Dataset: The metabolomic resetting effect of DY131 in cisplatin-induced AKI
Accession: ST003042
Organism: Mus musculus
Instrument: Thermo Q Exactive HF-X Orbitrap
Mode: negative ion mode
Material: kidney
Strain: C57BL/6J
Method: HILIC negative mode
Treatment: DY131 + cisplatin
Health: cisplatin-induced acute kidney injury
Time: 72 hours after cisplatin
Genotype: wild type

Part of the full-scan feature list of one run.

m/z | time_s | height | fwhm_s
114.935 | 408 | 2.1e5 | 19
124.039 | 408 | 7.6e4 | 35
200.032 | 409 | 1.6e5 | 5
144.065 | 409 | 6.9e4 | 8
168.077 | 410 | 1.0e5 | 6
221.066 | 410 | 7.9e4 | 7
325.125 | 410 | 7.7e4 | 4
166.983 | 410 | 5.4e4 | 57
327.181 | 410 | 5.3e4 | 33
159.029 | 411 | 1.7e5 | 6
114.018 | 411 | 1.6e5 | 10
225.061 | 411 | 1.4e5 | 4
222.061 | 411 | 1.3e5 | 4
246.098 | 412 | 2.1e5 | 5
78.958 | 412 | 2.1e5 | 13
267.011 | 413 | 2.2e5 | 5
275.032 | 413 | 1.2e5 | 5
323.037 | 413 | 1.2e5 | 6
140.011 | 414 | 1.5e5 | 4
199.000 | 414 | 1.3e5 | 6
112.998 | 414 | 8.5e4 | 22
178.050 | 414 | 6.5e4 | 79
572.080 | 415 | 2.3e5 | 4
96.968 | 415 | 1.7e5 | 32
166.050 | 418 | 6.0e4 | 55
186.040 | 418 | 5.1e4 | 9
337.063 | 419 | 1.9e5 | 5
145.560 | 419 | 1.2e5 | 5
615.068 | 419 | 9.2e4 | 4
205.071 | 419 | 6.7e4 | 4
228.048 | 419 | 6.6e4 | 5
359.045 | 419 | 6.6e4 | 6
353.037 | 419 | 6.5e4 | 5
293.099 | 419 | 5.5e4 | 5
375.018 | 419 | 5.3e4 | 6
237.036 | 419 | 3.8e4 | 5
116.070 | 420 | 1.3e5 | 19
331.055 | 420 | 6.6e4 | 5
244.013 | 420 | 5.1e4 | 5
380.058 | 420 | 4.2e4 | 7
488.162 | 420 | 3.0e4 | 5
91.029 | 420 | 2.5e4 | 34
171.102 | 420 | 1.1e5 | 27
226.995 | 420 | 5.8e4 | 4
221.066 | 420 | 4.3e4 | 36
206.154 | 420 | 4.2e4 | 40
131.034 | 421 | 9.4e4 | 36
386.139 | 421 | 7.2e4 | 4
483.043 | 421 | 6.3e4 | 3
316.116 | 421 | 3.8e4 | 4
99.007 | 422 | 5.8e4 | 30
327.181 | 422 | 3.0e4 | 34
160.024 | 423 | 1.5e5 | 6
200.056 | 423 | 3.6e4 | 4
293.176 | 425 | 2.0e4 | 29
170.045 | 425 | 1.2e4 | 17
236.987 | 426 | 1.5e5 | 8
314.965 | 426 | 5.1e4 | 7
185.081 | 426 | 3.3e4 | 23
253.217 | 426 | 2.2e4 | 7
71.013 | 426 | 2.1e4 | 13
241.217 | 426 | 1.9e4 | 11
287.049 | 427 | 1.4e5 | 4
282.251 | 427 | 2.4e4 | 23
295.227 | 427 | 1.8e4 | 28
619.069 | 428 | 5.5e4 | 5
85.003 | 428 | 5.3e4 | 18
235.991 | 428 | 4.2e4 | 8
173.081 | 428 | 3.0e4 | 27
247.970 | 428 | 2.2e4 | 7
226.048 | 429 | 1.8e5 | 4
300.085 | 429 | 1.6e5 | 4
203.030 | 429 | 1.5e5 | 5
196.985 | 429 | 1.3e5 | 5
245.077 | 429 | 7.7e4 | 4
261.109 | 429 | 3.0e4 | 5
359.051 | 429 | 2.9e4 | 5
336.024 | 429 | 2.2e4 | 5
302.135 | 430 | 6.5e4 | 5
214.996 | 430 | 3.5e4 | 5
96.008 | 430 | 3.2e4 | 13
455.097 | 430 | 3.0e4 | 5
118.040 | 430 | 2.8e4 | 22
346.055 | 430 | 2.0e4 | 6
142.050 | 431 | 6.3e4 | 62
297.243 | 431 | 1.9e4 | 17
201.948 | 431 | 1.6e4 | 8
323.037 | 431 | 1.3e4 | 9
351.056 | 432 | 1.1e5 | 4
163.024 | 432 | 9.5e4 | 6
274.067 | 432 | 4.9e4 | 3
158.081 | 432 | 2.4e4 | 14
269.212 | 432 | 1.6e4 | 20
177.039 | 433 | 1.8e5 | 5
490.014 | 433 | 4.4e4 | 4
188.055 | 433 | 2.3e4 | 8
211.995 | 433 | 2.1e4 | 8
157.122 | 434 | 6.0e4 | 19
189.051 | 434 | 2.4e4 | 7
218.006 | 434 | 1.6e4 | 8
